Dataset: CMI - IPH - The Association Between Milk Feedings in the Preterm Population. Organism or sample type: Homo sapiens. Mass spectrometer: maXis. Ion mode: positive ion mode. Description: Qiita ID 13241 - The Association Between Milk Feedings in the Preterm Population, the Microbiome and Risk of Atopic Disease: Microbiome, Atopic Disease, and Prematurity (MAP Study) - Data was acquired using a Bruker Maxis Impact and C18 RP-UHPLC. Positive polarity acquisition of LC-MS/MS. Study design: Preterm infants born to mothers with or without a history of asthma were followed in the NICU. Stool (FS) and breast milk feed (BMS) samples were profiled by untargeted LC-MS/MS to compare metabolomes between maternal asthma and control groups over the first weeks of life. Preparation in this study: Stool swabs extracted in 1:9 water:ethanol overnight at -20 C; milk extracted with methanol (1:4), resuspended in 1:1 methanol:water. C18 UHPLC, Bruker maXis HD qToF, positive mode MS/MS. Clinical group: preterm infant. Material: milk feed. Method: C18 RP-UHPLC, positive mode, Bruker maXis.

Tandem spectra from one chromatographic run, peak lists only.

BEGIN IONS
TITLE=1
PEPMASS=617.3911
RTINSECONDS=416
89.0626 5
121.0681 4
133.0891 6
247.2122 6
478.0035 4
540.0223 12
558.0356 5
614.3792 9
614.8799 7
617.3867 100
END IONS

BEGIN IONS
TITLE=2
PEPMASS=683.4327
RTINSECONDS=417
89.0618 4
133.0894 8
177.1177 5
247.2126 4
291.2394 4
365.1472 4
366.1485 3
680.4149 5
680.9210 4
683.4280 100
END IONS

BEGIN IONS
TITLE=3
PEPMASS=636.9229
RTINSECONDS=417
89.0623 59
121.0687 65
133.0890 100
177.1166 52
247.2122 54
291.2395 46
365.1469 22
407.2165 29
451.2425 36
495.2706 30
END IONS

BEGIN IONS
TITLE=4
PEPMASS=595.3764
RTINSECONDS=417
89.0624 4
121.0686 4
133.0894 8
177.1171 4
247.2123 5
451.2440 4
592.3653 11
592.8662 8
593.3671 4
595.3729 100
END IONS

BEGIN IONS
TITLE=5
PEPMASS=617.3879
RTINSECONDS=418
89.0614 6
133.0889 7
393.9794 9
456.0028 9
476.0062 8
478.0015 14
540.0204 34
558.0311 10
614.3761 10
617.3843 100
END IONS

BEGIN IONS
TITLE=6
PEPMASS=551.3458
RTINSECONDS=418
89.0627 6
121.0681 5
133.0894 6
177.1169 3
247.2130 5
407.2178 3
548.3325 9
548.8370 10
549.3341 6
551.3438 100
END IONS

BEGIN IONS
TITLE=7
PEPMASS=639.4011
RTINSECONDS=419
89.0625 6
121.0671 4
133.0896 8
177.1166 4
247.2103 4
291.2385 4
636.3909 8
636.8929 6
637.3917 4
639.3981 100
END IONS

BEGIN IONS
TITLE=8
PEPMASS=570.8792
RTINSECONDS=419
89.0620 17
121.0673 17
133.0891 25
247.2115 17
347.1187 14
348.1188 15
446.1965 12
567.2307 22
568.2360 100
569.2378 36
END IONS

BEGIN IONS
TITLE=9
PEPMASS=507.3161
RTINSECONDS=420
89.0625 9
133.0899 14
247.2115 9
251.0835 9
339.2958 21
461.2735 13
504.3148 15
504.8176 11
505.3130 17
507.3189 100
END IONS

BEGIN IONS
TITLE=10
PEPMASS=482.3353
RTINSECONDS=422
121.0673 9
139.0096 9
177.0917 7
181.0874 8
209.0812 7
237.1122 7
310.3177 22
311.3243 8
341.3136 100
342.3150 33
END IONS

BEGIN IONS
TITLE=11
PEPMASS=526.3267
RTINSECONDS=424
85.1054 4
88.0418 9
98.9867 7
155.0135 15
173.0252 9
184.0772 8
341.3128 100
342.3159 25
354.3067 12
355.3105 4
END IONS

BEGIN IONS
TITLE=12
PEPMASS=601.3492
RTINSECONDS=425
149.1353 14
155.0144 15
167.1465 12
177.1678 13
247.2482 42
265.2589 76
266.2620 18
283.2696 63
341.3132 100
342.3177 23
END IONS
